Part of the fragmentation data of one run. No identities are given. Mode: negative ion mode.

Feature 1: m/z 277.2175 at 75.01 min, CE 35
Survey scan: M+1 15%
108.9720 3
201.1674 3
205.1989 11
233.2938 100
241.1000 3
259.2618 59

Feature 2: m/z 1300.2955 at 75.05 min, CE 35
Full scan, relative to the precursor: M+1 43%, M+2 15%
563.2178 34
606.4448 62
795.2969 26
1212.8446 100
1267.2522 32
1278.6443 68

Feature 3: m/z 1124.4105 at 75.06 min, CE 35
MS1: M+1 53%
605.2319 100
626.2413 27
842.7926 8
995.7177 10
1003.3932 12
1063.5028 18
1064.3772 18

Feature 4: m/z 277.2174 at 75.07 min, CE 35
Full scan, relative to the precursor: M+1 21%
96.9586 7
175.1846 9
177.0259 13
179.1810 10
217.0540 9
219.1757 17
221.2599 7
257.0622 7
259.3201 100
261.2968 13

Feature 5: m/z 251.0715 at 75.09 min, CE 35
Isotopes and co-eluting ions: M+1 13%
148.9526 7
180.1383 11
194.2318 9
207.0061 100
208.1263 28
222.1681 29
223.1517 51
233.1217 5

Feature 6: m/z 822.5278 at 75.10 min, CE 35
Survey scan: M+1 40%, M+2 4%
762.4144 100
804.1331 5

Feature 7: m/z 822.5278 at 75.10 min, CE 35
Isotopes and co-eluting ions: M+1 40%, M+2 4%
764.4428 100

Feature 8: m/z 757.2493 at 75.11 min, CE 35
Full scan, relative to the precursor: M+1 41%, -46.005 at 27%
383.2357 29
395.1019 22
531.2264 69
545.2149 26
549.2402 18
581.1166 100
677.4228 23
711.5787 17
712.6202 18
739.1810 22

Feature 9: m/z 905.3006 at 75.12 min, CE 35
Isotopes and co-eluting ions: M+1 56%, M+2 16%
353.2505 6
875.2620 47
887.2148 100

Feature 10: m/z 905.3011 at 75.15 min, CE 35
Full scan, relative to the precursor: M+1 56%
353.1779 3
875.1439 50
887.1909 100

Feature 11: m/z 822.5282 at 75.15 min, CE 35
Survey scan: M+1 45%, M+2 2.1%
762.4275 100
804.2717 3

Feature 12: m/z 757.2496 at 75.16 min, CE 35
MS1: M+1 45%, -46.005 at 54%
383.3302 18
487.2637 16
531.2800 69
545.2236 23
549.1498 14
563.3064 17
581.1938 100
713.1491 21
738.9612 16
739.6029 20

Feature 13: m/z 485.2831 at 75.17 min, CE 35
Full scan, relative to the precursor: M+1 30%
280.1253 43
421.3777 37
422.3939 11
428.3294 23
429.2366 33
430.3217 10
455.2429 9
469.3600 100
470.3815 49
471.3673 11

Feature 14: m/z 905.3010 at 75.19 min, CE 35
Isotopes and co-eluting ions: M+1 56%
353.1126 5
875.1740 56
887.1281 100

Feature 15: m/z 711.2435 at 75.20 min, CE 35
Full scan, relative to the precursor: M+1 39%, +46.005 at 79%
256.0353 8
279.2193 17
503.3255 17
535.3060 100
549.3262 10

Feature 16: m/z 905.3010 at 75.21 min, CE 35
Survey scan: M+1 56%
875.6831 8
876.2947 39
885.7839 5
888.2505 100

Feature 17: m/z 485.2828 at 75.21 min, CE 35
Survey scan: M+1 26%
280.1855 57
421.4970 38
422.4369 16
428.1960 32
429.3163 32
430.3169 9
455.2574 7
469.3055 100
470.3671 57
471.3735 11

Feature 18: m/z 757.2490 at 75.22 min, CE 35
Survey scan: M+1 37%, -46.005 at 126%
395.1526 37
487.3925 27
521.7137 28
531.1812 80
545.2763 28
549.3500 24
581.2033 92
623.2079 31
719.1625 24
738.7278 100

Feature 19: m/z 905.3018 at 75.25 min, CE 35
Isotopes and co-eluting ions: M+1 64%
532.3924 4
876.1880 63
886.1688 4
887.6844 7
888.2937 100

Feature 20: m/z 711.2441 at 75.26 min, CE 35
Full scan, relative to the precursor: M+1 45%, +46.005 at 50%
241.0648 4
255.2469 3
256.1819 12
280.2505 16
503.3100 15
521.1771 3
535.2527 100
536.2116 5
549.2031 6

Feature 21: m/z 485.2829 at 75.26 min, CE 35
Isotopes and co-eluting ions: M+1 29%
280.1780 49
281.2070 7
421.3376 39
422.4754 12
428.3025 26
429.3767 31
455.4555 7
469.2568 100
470.3424 63
471.2858 12

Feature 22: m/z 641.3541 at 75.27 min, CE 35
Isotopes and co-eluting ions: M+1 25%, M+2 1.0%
388.3847 6
430.1335 5
598.4293 6
624.3967 100

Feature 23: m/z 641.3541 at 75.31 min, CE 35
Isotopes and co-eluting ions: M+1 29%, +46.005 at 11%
211.1007 5
598.1876 4
624.3679 100

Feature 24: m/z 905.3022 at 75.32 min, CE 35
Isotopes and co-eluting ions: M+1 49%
655.3664 9
858.3732 4
876.2582 53
885.6440 3
887.6497 12
888.2597 100

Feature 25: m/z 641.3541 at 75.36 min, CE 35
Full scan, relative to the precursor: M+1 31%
211.0394 3
388.3621 5
448.1489 4
624.2728 100

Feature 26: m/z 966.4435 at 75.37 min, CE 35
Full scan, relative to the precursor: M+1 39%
478.0938 11
734.2625 11
822.4411 20
840.3388 15
847.4690 18
879.2396 27
904.3438 61
922.0085 20
922.6090 59
948.3660 100

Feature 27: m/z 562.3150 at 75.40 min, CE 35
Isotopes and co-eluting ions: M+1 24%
269.1467 26
431.1887 4
502.2879 100
503.2711 34

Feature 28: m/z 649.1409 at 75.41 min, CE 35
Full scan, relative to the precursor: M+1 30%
502.5899 4
605.1913 100
612.3304 3
631.4495 6

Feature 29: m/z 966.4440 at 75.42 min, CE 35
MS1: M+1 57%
672.3847 10
734.4318 16
804.2488 9
822.1929 21
840.5300 9
847.4468 16
879.4568 24
904.4051 55
922.3648 86
948.3370 100

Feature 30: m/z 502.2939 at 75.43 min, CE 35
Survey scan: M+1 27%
277.1878 100

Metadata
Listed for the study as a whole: Petroselinum crispum, blank sample
Acquired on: LTQ-FT (Thermo Fisher Scientific)
This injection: organism: Petroselinum crispum; treatment: greenhouse grown, 34S labeled; cultivar: Paramount
Project: LC-MS analysis of parsley
Repository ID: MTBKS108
